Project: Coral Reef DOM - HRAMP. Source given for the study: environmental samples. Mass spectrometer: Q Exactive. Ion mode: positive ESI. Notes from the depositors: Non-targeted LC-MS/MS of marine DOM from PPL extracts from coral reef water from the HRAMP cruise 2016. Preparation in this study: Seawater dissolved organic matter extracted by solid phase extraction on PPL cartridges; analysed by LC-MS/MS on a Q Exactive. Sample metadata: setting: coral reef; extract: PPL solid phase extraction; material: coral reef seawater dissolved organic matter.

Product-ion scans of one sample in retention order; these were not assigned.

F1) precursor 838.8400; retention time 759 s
mass,Height
90.977,258
158.964,439
226.952,1000
294.938,51
362.927,262
430.915,195

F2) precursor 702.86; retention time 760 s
mass,Height
90.977,369
158.964,505
226.952,1000
294.938,55
362.927,218
430.915,63

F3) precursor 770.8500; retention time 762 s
mass,Height
90.977,342
158.964,488
226.952,1000
294.939,40
362.927,239
430.915,119

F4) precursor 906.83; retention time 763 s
mass,Height
90.977,217
158.964,417
226.952,1000
362.927,255
430.914,198

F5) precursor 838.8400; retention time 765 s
mass,Height
90.977,312
158.964,517
226.952,1000
362.927,259
430.914,230
498.901,42

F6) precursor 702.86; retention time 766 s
mass,Height
90.977,390
158.964,529
226.952,1000
294.938,53
362.927,195
430.915,51

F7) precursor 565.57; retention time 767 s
mass,Height
281.295,283
282.279,1000
299.305,257
309.326,290
310.310,979
327.337,196
565.564,151

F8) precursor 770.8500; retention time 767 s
mass,Height
90.977,352
158.964,490
226.952,1000
362.927,268
430.914,109

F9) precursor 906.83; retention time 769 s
mass,Height
90.977,237
158.964,447
226.952,1000
294.938,59
362.927,263
430.914,211

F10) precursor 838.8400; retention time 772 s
mass,Height
90.977,305
158.964,440
226.952,1000
294.939,54
362.927,280
430.914,238

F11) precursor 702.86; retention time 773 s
mass,Height
90.977,377
158.964,510
226.952,1000
294.939,44
362.927,192
430.914,67

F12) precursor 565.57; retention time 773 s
mass,Height
281.295,281
282.279,1000
299.305,203
309.326,303
310.310,965
327.337,189
565.566,138

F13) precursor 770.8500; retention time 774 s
mass,Height
90.977,316
158.964,448
226.952,1000
294.940,49
362.927,240
430.914,109

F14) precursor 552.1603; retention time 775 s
mass,Height
91.058,57
149.045,92
167.056,210
237.079,57
281.051,104
299.061,1000
344.977,107
359.029,63
415.037,96
503.109,141

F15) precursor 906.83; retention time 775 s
mass,Height
90.977,361
158.964,473
226.952,1000
294.939,48
362.926,276
430.914,207

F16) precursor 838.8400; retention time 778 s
mass,Height
90.977,262
158.964,429
226.952,1000
294.939,41
362.927,294
430.914,200

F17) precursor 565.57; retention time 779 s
mass,Height
281.295,322
282.279,1000
299.305,210
309.326,290
310.310,973
327.337,191
565.567,144

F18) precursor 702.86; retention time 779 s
mass,Height
90.977,345
158.964,471
226.952,1000
294.939,47
362.926,207
430.914,59

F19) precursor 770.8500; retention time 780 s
mass,Height
90.977,307
158.964,454
226.952,1000
362.927,233
430.914,106

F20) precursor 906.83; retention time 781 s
mass,Height
90.977,249
158.964,390
226.952,1000
362.927,197
430.914,210

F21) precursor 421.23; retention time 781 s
mass,Height
80.948,481
90.977,565
146.982,363
158.964,364
203.044,78
216.923,426
221.055,39
226.951,247
321.142,354
421.233,1000

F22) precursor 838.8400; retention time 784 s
mass,Height
90.977,333
158.964,483
226.952,1000
294.938,42
362.927,203
430.914,159

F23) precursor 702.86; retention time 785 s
mass,Height
90.977,379
158.964,516
226.952,1000
294.938,52
362.927,202
430.914,53

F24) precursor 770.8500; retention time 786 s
mass,Height
90.977,358
158.964,419
226.952,1000
294.938,79
362.926,350
430.915,173

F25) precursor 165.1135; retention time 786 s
mass,Height
83.061,228
107.061,805
124.087,389
148.087,1000
165.114,656

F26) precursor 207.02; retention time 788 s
mass,Height
115.964,1000
116.972,57
124.087,47
133.975,235
156.991,51
165.114,146
165.991,99
184.002,136

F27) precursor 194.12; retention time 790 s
mass,Height
84.960,64
107.049,51
108.961,28
111.968,285
129.979,93
130.017,45
135.044,537
139.963,36
194.118,1000

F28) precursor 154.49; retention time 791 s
mass,Height
84.960,51
90.948,189
113.964,1000
131.974,327

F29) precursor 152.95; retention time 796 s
mass,Height
88.004,187
89.002,1000
89.013,294
98.007,321
98.018,268
100.015,347
111.968,800
112.018,147
117.960,187
129.979,267

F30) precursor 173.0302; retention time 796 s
mass,Height
99.003,93
104.009,43
122.019,611
132.004,274
149.940,56
150.014,1000

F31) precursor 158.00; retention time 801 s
mass,Height
78.997,143
97.008,362
106.992,572
125.003,1000

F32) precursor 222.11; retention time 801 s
mass,Height
84.960,58
91.054,136
111.968,147
119.049,436
135.044,125
139.964,141
157.975,112
163.039,140
178.123,489
222.113,1000

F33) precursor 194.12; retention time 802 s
mass,Height
82.934,35
105.034,52
107.049,49
111.968,66
118.955,27
135.044,487
141.971,121
142.978,74
170.973,188
194.118,1000

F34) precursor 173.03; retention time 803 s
mass,Height
99.003,88
122.019,566
130.967,55
131.967,50
132.004,277
148.977,63
149.941,63
149.962,70
149.979,93
150.014,1000

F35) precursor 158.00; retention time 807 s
mass,Height
78.997,125
97.008,343
106.992,543
125.003,1000

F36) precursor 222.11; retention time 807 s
mass,Height
84.960,23
91.054,114
111.968,91
119.049,419
135.044,143
139.963,58
157.974,47
163.039,140
178.123,442
222.113,1000

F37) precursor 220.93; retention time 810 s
mass,Height
90.977,1000
174.985,246
198.001,112

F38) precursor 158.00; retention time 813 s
mass,Height
78.997,134
97.008,366
106.992,601
125.003,1000

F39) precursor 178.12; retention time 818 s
mass,Height
90.948,43
91.054,120
119.049,420
128.951,45
129.953,97
131.974,47
135.945,36
147.963,59
172.953,39
178.123,1000

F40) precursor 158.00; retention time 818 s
mass,Height
78.997,114
97.008,349
106.992,568
125.003,1000

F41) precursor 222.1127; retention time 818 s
mass,Height
91.054,125
118.041,22
119.049,445
135.044,155
163.039,120
178.123,404
222.113,1000

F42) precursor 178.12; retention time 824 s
mass,Height
88.022,39
90.948,49
91.054,110
113.964,50
119.049,375
128.951,42
129.952,104
131.974,40
147.963,48
178.123,1000

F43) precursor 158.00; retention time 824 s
mass,Height
78.997,123
97.008,348
106.992,568
125.003,1000

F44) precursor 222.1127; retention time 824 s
mass,Height
91.054,148
119.049,421
135.044,139
163.039,123
178.123,512
222.113,1000

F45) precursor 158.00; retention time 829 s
mass,Height
78.997,124
97.008,365
106.992,609
111.968,40
125.003,1000

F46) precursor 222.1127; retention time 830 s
mass,Height
91.054,119
118.041,27
119.049,505
135.044,146
163.039,147
178.123,439
222.113,1000

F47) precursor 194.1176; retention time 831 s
mass,Height
82.933,42
105.034,190
107.049,31
135.044,490
141.971,114
142.978,67
170.973,218
194.118,1000

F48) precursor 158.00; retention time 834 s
mass,Height
78.997,122
97.008,345
106.992,581
111.968,41
125.003,1000

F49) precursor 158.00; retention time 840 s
mass,Height
78.997,120
97.008,333
106.992,574
111.968,49
125.003,1000

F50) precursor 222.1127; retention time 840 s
mass,Height
91.054,156
118.041,24
119.049,411
135.044,143
163.039,112
178.123,434
222.113,1000

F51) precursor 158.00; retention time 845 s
mass,Height
78.997,140
97.008,362
106.992,602
111.968,42
125.003,1000

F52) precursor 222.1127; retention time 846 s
mass,Height
91.054,169
119.049,461
135.044,126
163.039,136
178.123,366
222.113,1000

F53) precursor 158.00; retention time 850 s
mass,Height
78.997,120
97.008,370
106.992,563
125.003,1000

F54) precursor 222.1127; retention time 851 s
mass,Height
91.054,146
119.049,474
135.044,126
163.039,145
178.123,488
222.113,1000

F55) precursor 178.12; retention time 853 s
mass,Height
88.022,43
90.948,57
91.054,122
113.964,76
119.049,458
129.953,114
131.974,56
147.964,104
154.957,40
178.123,1000

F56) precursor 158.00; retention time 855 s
mass,Height
78.997,132
97.008,369
106.992,578
125.003,1000

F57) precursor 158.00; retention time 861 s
mass,Height
78.997,115
97.008,363
106.992,562
125.003,1000

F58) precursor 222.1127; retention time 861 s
mass,Height
91.054,126
107.049,19
119.049,443
135.044,137
163.039,120
178.123,413
222.113,1000

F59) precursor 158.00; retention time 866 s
mass,Height
78.997,138
97.008,364
106.992,580
125.003,1000

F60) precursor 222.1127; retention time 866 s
mass,Height
91.054,105
119.049,383
135.044,101
163.039,141
178.123,402
222.113,1000

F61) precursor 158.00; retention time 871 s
mass,Height
78.997,121
97.008,350
106.992,583
125.003,1000

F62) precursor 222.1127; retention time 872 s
mass,Height
91.054,116
119.049,339
135.044,101
163.039,177
178.123,374
222.113,1000

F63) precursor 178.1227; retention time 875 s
mass,Height
91.054,128
119.049,446
178.123,1000

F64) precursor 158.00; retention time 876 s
mass,Height
78.997,136
97.008,356
106.992,563
125.003,1000

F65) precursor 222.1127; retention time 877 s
mass,Height
91.054,100
118.041,39
119.049,321
135.044,102
163.039,243
178.123,394
222.113,1000

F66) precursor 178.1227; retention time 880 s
mass,Height
91.054,121
119.049,425
178.123,1000

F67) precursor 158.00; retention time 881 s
mass,Height
78.997,128
97.008,368
106.992,561
125.003,1000

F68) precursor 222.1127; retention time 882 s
mass,Height
91.054,141
119.049,362
135.044,118
163.039,294
178.123,401
222.113,1000

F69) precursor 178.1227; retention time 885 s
mass,Height
91.054,124
119.049,421
178.123,1000

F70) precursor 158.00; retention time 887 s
mass,Height
78.997,122
97.008,339
106.992,583
125.003,1000

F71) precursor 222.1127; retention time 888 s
mass,Height
91.054,88
119.049,313
135.044,83
163.039,289
178.123,336
222.113,1000

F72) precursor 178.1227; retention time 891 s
mass,Height
91.054,113
119.049,411
178.123,1000

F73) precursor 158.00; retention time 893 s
mass,Height
78.997,121
97.008,367
106.992,601
125.003,1000

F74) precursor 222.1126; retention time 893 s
mass,Height
91.054,106
119.049,308
135.044,118
163.039,316
178.123,342
222.113,1000

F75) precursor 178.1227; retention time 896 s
mass,Height
91.054,124
119.049,430
178.123,1000

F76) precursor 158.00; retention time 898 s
mass,Height
78.997,109
97.008,344
106.992,547
125.003,1000

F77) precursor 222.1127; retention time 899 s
mass,Height
91.054,113
118.041,20
119.049,366
135.044,92
163.039,296
178.123,385
222.113,1000
